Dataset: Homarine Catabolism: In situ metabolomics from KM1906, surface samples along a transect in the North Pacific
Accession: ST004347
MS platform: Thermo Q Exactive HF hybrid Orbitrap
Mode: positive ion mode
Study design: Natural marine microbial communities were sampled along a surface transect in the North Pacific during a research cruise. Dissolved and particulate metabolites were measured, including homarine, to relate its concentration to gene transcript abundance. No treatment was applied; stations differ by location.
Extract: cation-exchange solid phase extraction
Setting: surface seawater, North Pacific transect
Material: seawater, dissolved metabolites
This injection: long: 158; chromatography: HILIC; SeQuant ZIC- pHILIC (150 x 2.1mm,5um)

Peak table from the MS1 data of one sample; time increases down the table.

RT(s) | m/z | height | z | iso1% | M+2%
712 | 201.033 | 2.4e4 | - | - | -
712 | 382.130 | 2.3e4 | - | - | -
712 | 304.900 | 2.1e4 | - | - | -
712 | 360.852 | 1.9e4 | - | - | -
712 | 95.019 | 1.7e4 | - | - | -
712 | 396.395 | 1.7e4 | - | - | -
712 | 355.935 | 1.5e4 | - | - | -
712 | 101.985 | 1.5e4 | - | - | -
713 | 375.888 | 3.3e4 | - | - | -
713 | 198.950 | 2.9e4 | - | - | -
713 | 333.056 | 2.0e4 | - | - | -
713 | 250.892 | 1.8e4 | - | - | -
713 | 188.948 | 1.8e4 | - | - | -
713 | 82.014 | 1.6e4 | - | - | -
713 | 390.965 | 1.6e4 | - | - | -
714 | 60.058 | 4.2e4 | - | - | -
714 | 197.009 | 2.9e4 | - | - | -
714 | 357.880 | 2.0e4 | - | - | -
714 | 208.128 | 1.9e4 | - | - | -
715 | 150.014 | 3.0e4 | - | - | -
715 | 191.111 | 2.0e4 | - | - | -
715 | 381.298 | 1.8e4 | - | - | -
715 | 152.128 | 1.7e4 | - | - | -
715 | 360.324 | 1.6e4 | - | - | -
716 | 106.050 | 6.2e4 | - | - | -
716 | 76.040 | 6.0e4 | - | - | -
716 | 360.150 | 2.7e4 | - | - | -
716 | 258.917 | 2.6e4 | - | - | -
716 | 89.035 | 1.8e4 | - | - | -
716 | 222.950 | 1.8e4 | - | - | -
716 | 473.898 | 1.7e4 | - | - | -
716 | 106.053 | 1.6e4 | - | - | -
716 | 101.060 | 1.6e4 | - | - | -
716 | 97.065 | 1.5e4 | - | - | -
716 | 181.011 | 1.5e4 | - | - | -
717 | 252.046 | 2.0e4 | - | - | -
718 | 338.870 | 3.7e4 | - | - | -
718 | 220.926 | 1.9e4 | - | - | -
718 | 153.077 | 1.7e4 | - | - | -
718 | 256.166 | 1.6e4 | - | - | -
719 | 296.918 | 2.7e4 | - | - | -
719 | 193.095 | 2.1e4 | - | - | -
719 | 130.933 | 1.8e4 | - | - | -
719 | 192.087 | 1.7e4 | - | - | -
720 | 304.249 | 1.9e4 | - | - | -
720 | 340.349 | 1.8e4 | - | - | -
722 | 274.910 | 4.1e4 | - | - | -
722 | 354.099 | 2.9e4 | - | - | -
722 | 364.881 | 1.6e4 | - | - | -
722 | 105.034 | 1.5e4 | - | - | -
723 | 274.894 | 4.7e4 | - | - | -
723 | 216.097 | 3.9e4 | - | - | -
723 | 183.975 | 1.8e4 | - | - | -
723 | 556.843 | 1.6e4 | - | - | -
723 | 262.901 | 1.5e4 | - | - | -
723 | 477.869 | 1.5e4 | - | - | -
724 | 289.140 | 1.9e4 | - | - | -
724 | 280.900 | 4.2e4 | - | - | -
724 | 140.021 | 3.8e4 | - | - | -
724 | 163.033 | 2.1e4 | - | - | -
724 | 276.928 | 1.6e4 | - | - | -
724 | 390.965 | 1.5e4 | - | - | -
725 | 552.871 | 2.2e4 | - | - | -
725 | 202.934 | 2.1e4 | - | - | -
725 | 151.112 | 1.8e4 | - | - | -
725 | 184.920 | 1.7e4 | - | - | -
725 | 294.877 | 1.6e4 | - | - | -
726 | 314.886 | 3.1e4 | - | - | -
726 | 212.033 | 1.7e4 | - | - | -
726 | 158.986 | 1.6e4 | - | - | -
727 | 478.866 | 5.0e4 | - | - | -
727 | 313.984 | 2.1e4 | - | - | -
727 | 164.971 | 2.0e4 | - | - | -
727 | 164.930 | 1.9e4 | - | - | -
727 | 378.904 | 1.7e4 | - | - | -
727 | 130.050 | 1.7e4 | - | - | -
727 | 226.071 | 1.5e4 | - | - | -
728 | 106.972 | 2.5e4 | - | - | -
728 | 219.098 | 1.6e4 | - | - | -
728 | 84.045 | 1.6e4 | - | - | -
729 | 218.896 | 1.7e4 | - | - | -
729 | 232.912 | 1.6e4 | - | - | -
730 | 176.103 | 3.3e4 | - | - | -
730 | 482.837 | 1.7e4 | - | - | -
730 | 380.900 | 1.6e4 | - | - | -
731 | 285.119 | 2.3e4 | - | - | -
731 | 301.885 | 1.8e4 | - | - | -
731 | 198.085 | 1.7e4 | - | - | -
732 | 315.921 | 7.0e4 | - | - | -
732 | 322.867 | 2.5e4 | - | - | -
732 | 392.961 | 1.7e4 | - | - | -
732 | 88.088 | 1.6e4 | - | - | -
733 | 159.077 | 2.5e4 | - | - | -
733 | 457.880 | 2.1e4 | - | - | -
733 | 479.864 | 2.1e4 | - | - | -
733 | 212.936 | 1.9e4 | - | - | -
734 | 422.870 | 3.2e4 | - | - | -
734 | 142.948 | 2.5e4 | - | - | -
734 | 226.937 | 1.8e4 | - | - | -
734 | 97.051 | 1.6e4 | - | - | -
735 | 166.065 | 3.9e4 | - | - | -
735 | 66.035 | 1.9e4 | - | - | -
735 | 148.112 | 1.8e4 | - | - | -
735 | 334.090 | 1.6e4 | - | - | -
735 | 204.931 | 1.5e4 | - | - | -
736 | 268.894 | 5.9e4 | - | - | -
736 | 299.943 | 4.0e4 | - | - | -
736 | 124.041 | 3.9e4 | - | - | -
736 | 354.994 | 2.4e4 | - | - | -
736 | 220.932 | 1.8e4 | - | - | -
736 | 148.935 | 1.7e4 | - | - | -
737 | 134.045 | 3.0e4 | - | - | -
737 | 178.009 | 2.8e4 | - | - | -
737 | 77.039 | 2.6e4 | - | - | -
737 | 162.053 | 2.3e4 | - | - | -
737 | 321.914 | 1.9e4 | - | - | -
737 | 125.082 | 1.8e4 | - | - | -
737 | 398.914 | 1.8e4 | - | - | -
737 | 182.165 | 1.7e4 | - | - | -
737 | 164.982 | 1.6e4 | - | - | -
737 | 284.295 | 1.5e4 | - | - | -
738 | 186.944 | 6.3e4 | - | - | -
738 | 216.097 | 2.9e4 | - | - | -
738 | 456.883 | 1.9e4 | - | - | -
738 | 133.134 | 1.6e4 | - | - | -
738 | 390.965 | 1.5e4 | - | - | -
739 | 104.107 | 2.7e4 | - | - | -
739 | 480.862 | 1.5e4 | - | - | -
740 | 94.046 | 2.3e4 | - | - | -
740 | 73.040 | 1.6e4 | - | - | -
740 | 233.024 | 2.2e4 | - | - | -
740 | 178.123 | 1.6e4 | - | - | -
741 | 97.085 | 2.1e4 | - | - | -
741 | 116.053 | 2.0e4 | - | - | -
741 | 252.144 | 1.5e4 | - | - | -
742 | 212.045 | 4.0e4 | - | - | -
742 | 208.044 | 1.9e4 | - | - | -
742 | 128.144 | 1.6e4 | - | - | -
743 | 186.002 | 2.7e4 | - | - | -
743 | 212.986 | 1.7e4 | - | - | -
743 | 146.093 | 1.5e4 | - | - | -
744 | 227.016 | 5.9e4 | - | - | -
744 | 60.058 | 3.7e4 | - | - | -
744 | 202.082 | 1.8e4 | - | - | -
744 | 227.605 | 1.6e4 | - | - | -
744 | 420.332 | 1.6e4 | - | - | -
744 | 212.039 | 1.5e4 | - | - | -
745 | 250.051 | 3.3e4 | - | - | -
745 | 210.045 | 2.0e4 | - | - | -
746 | 141.051 | 7.5e4 | - | - | -
746 | 417.126 | 4.3e4 | - | - | -
746 | 459.095 | 1.9e4 | - | - | -
746 | 73.077 | 1.8e4 | - | - | -
746 | 89.060 | 1.6e4 | - | - | -
747 | 398.125 | 5.2e4 | - | - | -
747 | 477.106 | 3.5e4 | - | - | -
747 | 460.125 | 3.5e4 | - | - | -
747 | 114.043 | 2.7e4 | - | - | -
747 | 565.199 | 2.3e4 | - | - | -
747 | 499.076 | 2.0e4 | - | - | -
748 | 337.153 | 4.4e4 | - | - | -
748 | 730.299 | 3.9e4 | - | - | -
748 | 89.042 | 2.4e4 | - | - | -
748 | 433.134 | 1.9e4 | - | - | -
748 | 455.124 | 1.9e4 | - | - | -
748 | 563.092 | 1.7e4 | - | - | -
748 | 195.975 | 1.7e4 | - | - | -
748 | 474.130 | 1.6e4 | - | - | -
748 | 370.184 | 1.6e4 | - | - | -
749 | 400.222 | 6.4e4 | - | - | -
749 | 418.160 | 5.4e4 | - | - | -
749 | 588.235 | 4.5e4 | - | - | -
749 | 545.111 | 4.1e4 | - | - | -
749 | 495.117 | 3.4e4 | - | - | -
749 | 815.285 | 3.1e4 | - | - | -
749 | 128.107 | 2.0e4 | - | - | -
749 | 747.268 | 1.9e4 | - | - | -
749 | 482.107 | 1.9e4 | - | - | -
749 | 92.071 | 1.9e4 | - | - | -
749 | 521.057 | 1.8e4 | - | - | -
750 | 726.347 | 4.3e4 | - | - | -
750 | 375.139 | 3.7e4 | - | - | -
750 | 455.086 | 3.4e4 | - | - | -
750 | 415.102 | 1.9e4 | - | - | -
750 | 725.344 | 1.8e4 | - | - | -
750 | 481.120 | 1.8e4 | - | - | -
750 | 755.045 | 1.6e4 | - | - | -
750 | 375.117 | 1.6e4 | - | - | -
750 | 111.081 | 1.6e4 | - | - | -
750 | 164.981 | 1.5e4 | - | - | -
751 | 629.093 | 3.0e4 | - | - | -
751 | 505.093 | 2.6e4 | - | - | -
751 | 181.011 | 2.2e4 | - | - | -
752 | 439.108 | 2.2e4 | - | - | -
752 | 649.109 | 2.1e4 | - | - | -
752 | 238.108 | 1.7e4 | - | - | -
753 | 66.035 | 2.0e4 | - | - | -
754 | 515.163 | 3.4e4 | - | - | -
754 | 462.124 | 2.4e4 | - | - | -
754 | 374.137 | 2.1e4 | - | - | -
754 | 140.082 | 1.7e4 | - | - | -
754 | 559.128 | 1.6e4 | - | - | -
754 | 499.186 | 1.5e4 | - | - | -
755 | 543.163 | 4.6e4 | - | - | -
755 | 235.081 | 1.7e4 | - | - | -
755 | 627.145 | 1.6e4 | - | - | -
756 | 537.145 | 2.1e4 | - | - | -
756 | 520.177 | 1.6e4 | - | - | -
756 | 352.909 | 1.6e4 | - | - | -
757 | 226.048 | 5.5e4 | - | - | -
757 | 60.058 | 3.4e4 | - | - | -
757 | 362.970 | 1.7e4 | - | - | -
757 | 315.301 | 1.6e4 | - | - | -
757 | 246.996 | 1.6e4 | - | - | -
758 | 346.066 | 2.7e4 | - | - | -
758 | 168.026 | 2.3e4 | - | - | -
758 | 444.963 | 1.7e4 | - | - | -
759 | 208.050 | 3.1e4 | - | - | -
759 | 355.021 | 2.4e4 | - | - | -
759 | 549.170 | 2.3e4 | - | - | -
759 | 128.082 | 2.0e4 | - | - | -
759 | 213.160 | 1.8e4 | - | - | -
759 | 182.997 | 1.7e4 | - | - | -
759 | 552.871 | 1.6e4 | - | - | -
760 | 227.082 | 3.5e4 | - | - | -
760 | 242.025 | 3.3e4 | - | - | -
760 | 176.067 | 2.9e4 | - | - | -
760 | 571.152 | 2.4e4 | - | - | -
760 | 222.981 | 1.8e4 | - | - | -
760 | 220.043 | 1.7e4 | - | - | -
760 | 305.040 | 1.7e4 | - | - | -
760 | 89.060 | 1.6e4 | - | - | -
760 | 544.214 | 1.5e4 | - | - | -
761 | 224.015 | 5.9e4 | - | - | -
761 | 202.033 | 5.1e4 | - | - | -
761 | 97.051 | 2.2e4 | - | - | -
761 | 390.030 | 2.2e4 | - | - | -
761 | 204.979 | 2.1e4 | - | - | -
761 | 328.945 | 2.0e4 | - | - | -
761 | 368.048 | 1.7e4 | - | - | -
761 | 151.097 | 1.5e4 | - | - | -
762 | 264.007 | 7.3e4 | - | - | -
762 | 265.041 | 6.3e4 | - | - | -
762 | 333.039 | 5.1e4 | - | - | -
762 | 96.056 | 4.1e4 | - | - | -
762 | 329.979 | 3.5e4 | - | - | -
762 | 272.987 | 1.9e4 | - | - | -
762 | 137.057 | 1.7e4 | - | - | -
762 | 125.082 | 1.6e4 | - | - | -
763 | 248.030 | 3.2e4 | - | - | -
763 | 246.099 | 1.7e4 | - | - | -
764 | 361.028 | 2.5e4 | - | - | -
764 | 383.010 | 2.3e4 | - | - | -
764 | 135.067 | 1.8e4 | - | - | -
764 | 194.007 | 1.8e4 | - | - | -
764 | 76.076 | 1.7e4 | - | - | -
765 | 190.057 | 5.0e4 | - | - | -
765 | 258.021 | 4.2e4 | - | - | -
765 | 293.031 | 3.3e4 | - | - | -
765 | 280.003 | 2.5e4 | - | - | -
765 | 236.039 | 2.4e4 | - | - | -
765 | 106.066 | 1.7e4 | - | - | -
765 | 329.280 | 1.6e4 | - | - | -
765 | 572.912 | 1.5e4 | - | - | -
766 | 215.989 | 3.5e4 | - | - | -
766 | 110.061 | 1.6e4 | - | - | -
767 | 94.046 | 1.8e4 | - | - | -
767 | 411.000 | 1.7e4 | - | - | -
767 | 107.061 | 1.7e4 | - | - | -
767 | 258.009 | 1.6e4 | - | - | -
768 | 273.986 | 3.0e4 | - | - | -
768 | 232.969 | 2.8e4 | - | - | -
768 | 127.087 | 1.9e4 | - | - | -
768 | 277.053 | 1.8e4 | - | - | -
768 | 272.952 | 1.7e4 | - | - | -
769 | 142.061 | 4.8e4 | - | - | -
769 | 278.969 | 4.1e4 | - | - | -
769 | 252.004 | 2.4e4 | - | - | -
769 | 315.013 | 1.8e4 | - | - | -
770 | 172.024 | 3.7e4 | - | - | -
770 | 338.924 | 1.7e4 | - | - | -
770 | 70.041 | 1.5e4 | - | - | -
770 | 128.107 | 2.1e4 | - | - | -
770 | 145.986 | 1.7e4 | - | - | -
770 | 256.166 | 1.6e4 | - | - | -
770 | 438.829 | 1.6e4 | - | - | -
771 | 356.881 | 5.9e4 | - | - | -
771 | 218.896 | 1.8e4 | - | - | -
771 | 140.107 | 1.6e4 | - | - | -
771 | 153.091 | 1.5e4 | - | - | -
772 | 212.056 | 3.7e4 | - | - | -
772 | 93.045 | 2.1e4 | - | - | -
772 | 340.349 | 1.7e4 | - | - | -
772 | 102.034 | 1.5e4 | - | - | -
774 | 304.937 | 3.5e4 | - | - | -
774 | 163.033 | 2.6e4 | - | - | -
774 | 187.127 | 2.0e4 | - | - | -
774 | 334.090 | 1.8e4 | - | - | -
775 | 178.123 | 1.6e4 | - | - | -
776 | 212.986 | 1.7e4 | - | - | -
776 | 356.280 | 1.6e4 | - | - | -
778 | 120.973 | 6.1e4 | - | - | -
779 | 268.894 | 6.3e4 | - | - | -
779 | 275.928 | 4.5e4 | - | - | -
779 | 375.117 | 1.6e4 | - | - | -
779 | 416.848 | 1.6e4 | - | - | -
779 | 130.958 | 1.5e4 | - | - | -
780 | 240.919 | 6.5e4 | - | - | -
780 | 136.950 | 5.7e4 | - | - | -
780 | 315.921 | 4.6e4 | - | - | -
780 | 296.918 | 2.6e4 | - | - | -
780 | 357.880 | 2.1e4 | - | - | -
780 | 358.877 | 1.9e4 | - | - | -
780 | 250.892 | 1.9e4 | - | - | -
780 | 374.855 | 1.8e4 | - | - | -
781 | 333.056 | 2.3e4 | - | - | -
781 | 353.906 | 2.2e4 | - | - | -
781 | 131.163 | 1.7e4 | - | - | -
781 | 381.298 | 1.6e4 | - | - | -
782 | 298.909 | 2.3e4 | - | - | -
782 | 322.867 | 2.0e4 | - | - | -
782 | 302.882 | 1.8e4 | - | - | -
782 | 230.916 | 1.7e4 | - | - | -
783 | 299.943 | 3.0e4 | - | - | -
783 | 274.937 | 1.8e4 | - | - | -
783 | 72.045 | 1.7e4 | - | - | -
783 | 380.900 | 1.5e4 | - | - | -
783 | 227.606 | 1.5e4 | - | - | -
783 | 212.033 | 1.5e4 | - | - | -
784 | 452.881 | 3.0e4 | - | - | -
784 | 198.950 | 2.2e4 | - | - | -
784 | 100.040 | 2.2e4 | - | - | -
784 | 227.602 | 1.5e4 | - | - | -
785 | 473.898 | 1.8e4 | - | - | -
786 | 314.887 | 2.3e4 | - | - | -
786 | 380.859 | 2.0e4 | - | - | -
786 | 314.147 | 1.6e4 | - | - | -
787 | 338.870 | 2.3e4 | - | - | -
787 | 308.886 | 2.3e4 | - | - | -
787 | 184.920 | 1.7e4 | - | - | -
787 | 249.185 | 1.6e4 | - | - | -
787 | 351.938 | 1.5e4 | - | - | -
787 | 95.019 | 1.5e4 | - | - | -
787 | 219.936 | 1.5e4 | - | - | -
787 | 334.944 | 1.6e4 | - | - | -
788 | 183.161 | 1.6e4 | - | - | -
789 | 274.910 | 4.2e4 | - | - | -
789 | 304.900 | 2.7e4 | - | - | -
790 | 401.888 | 5.0e4 | - | - | -
790 | 274.894 | 3.1e4 | - | - | -
790 | 88.088 | 1.8e4 | - | - | -
790 | 352.910 | 1.5e4 | - | - | -
791 | 478.866 | 5.1e4 | - | - | -
791 | 469.939 | 3.7e4 | - | - | -
791 | 457.880 | 2.9e4 | - | - | -
791 | 316.955 | 2.4e4 | - | - | -
791 | 375.888 | 1.9e4 | - | - | -
791 | 256.166 | 1.5e4 | - | - | -
792 | 288.290 | 1.5e4 | - | - | -
793 | 303.903 | 1.7e4 | - | - | -
793 | 318.028 | 1.5e4 | - | - | -
793 | 416.848 | 1.5e4 | - | - | -
794 | 399.891 | 6.5e4 | - | - | -
794 | 188.128 | 1.5e4 | - | - | -
795 | 178.993 | 2.2e4 | - | - | -
796 | 404.859 | 1.5e4 | - | - | -
797 | 258.917 | 1.8e4 | - | - | -
797 | 418.896 | 1.5e4 | - | - | -
799 | 482.837 | 2.2e4 | - | - | -
799 | 84.045 | 1.6e4 | - | - | -
801 | 280.900 | 3.5e4 | - | - | -
801 | 344.893 | 2.1e4 | - | - | -
801 | 212.936 | 1.9e4 | - | - | -
801 | 198.965 | 1.7e4 | - | - | -
801 | 181.012 | 1.5e4 | - | - | -
802 | 186.944 | 6.8e4 | - | - | -
802 | 85.052 | 3.1e4 | - | - | -
802 | 191.988 | 2.7e4 | - | - | -
802 | 556.843 | 1.5e4 | - | - | -
802 | 125.082 | 1.5e4 | - | - | -
803 | 69.045 | 2.8e4 | - | - | -
803 | 375.938 | 2.5e4 | - | - | -
804 | 124.043 | 2.6e4 | - | - | -
804 | 97.051 | 1.8e4 | - | - | -
804 | 128.093 | 1.7e4 | - | - | -
804 | 420.332 | 1.7e4 | - | - | -
804 | 220.932 | 1.5e4 | - | - | -
805 | 141.074 | 1.8e4 | - | - | -
806 | 129.957 | 2.9e4 | - | - | -
806 | 195.122 | 2.0e4 | - | - | -
806 | 70.041 | 1.9e4 | - | - | -
806 | 109.076 | 1.7e4 | - | - | -
807 | 402.884 | 3.3e4 | - | - | -
807 | 315.301 | 1.7e4 | - | - | -
807 | 97.065 | 1.6e4 | - | - | -
809 | 127.087 | 1.8e4 | - | - | -
809 | 155.118 | 1.7e4 | - | - | -
810 | 382.877 | 5.0e4 | - | - | -
810 | 397.916 | 2.9e4 | - | - | -
810 | 89.060 | 1.5e4 | - | - | -
